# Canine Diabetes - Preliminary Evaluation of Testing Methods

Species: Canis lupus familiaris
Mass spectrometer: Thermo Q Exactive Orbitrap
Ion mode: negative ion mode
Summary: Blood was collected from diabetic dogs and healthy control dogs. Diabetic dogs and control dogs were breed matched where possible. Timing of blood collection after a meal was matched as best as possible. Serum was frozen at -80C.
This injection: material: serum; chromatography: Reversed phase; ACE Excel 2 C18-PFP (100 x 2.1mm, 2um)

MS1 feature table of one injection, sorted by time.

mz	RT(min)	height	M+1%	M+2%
75.008	1.12	4.1e5	-	-
281.033	1.12	1.4e5	-	-
255.010	1.12	1.4e5	-	-
293.049	1.12	7.7e4	-	-
209.030	1.12	6.1e4	-	-
248.993	1.13	4.3e5	-	-
233.028	1.13	3.4e5	9	-
193.017	1.13	2.5e5	-	-
163.061	1.13	1.4e5	-	-
328.963	1.13	1.1e5	-	-
174.077	1.13	1.0e5	-	-
176.993	1.13	4.3e5	3	35
246.066	1.13	2.5e5	-	-
292.982	1.13	1.9e5	-	-
323.029	1.13	1.8e5	-	-
238.984	1.13	1.7e5	-	-
316.980	1.13	7.6e4	-	-
115.040	1.13	2.2e5	-	-
203.067	1.13	2.1e5	8	-
194.927	1.13	8.9e4	-	-
367.019	1.13	7.6e4	-	-
248.960	1.13	7.0e4	-	-
275.038	1.13	6.2e4	-	-
262.949	1.13	6.2e4	-	-
103.003	1.14	4.5e5	-	-
145.062	1.14	3.1e5	-	-
336.972	1.14	1.5e5	-	-
159.028	1.14	1.4e5	-	-
215.103	1.14	2.3e5	11	-
218.959	1.14	8.7e4	-	-
130.051	1.14	1.6e5	-	-
111.020	1.15	1.2e5	-	-
314.897	1.15	8.0e4	-	-
146.939	1.15	1.5e5	-	-
308.073	1.15	6.2e4	-	-
155.010	1.16	2.9e5	4	-
198.936	1.16	8.2e4	-	-
334.921	1.16	7.0e4	-	-
217.052	1.16	3.4e5	-	-
231.048	1.16	2.0e5	-	-
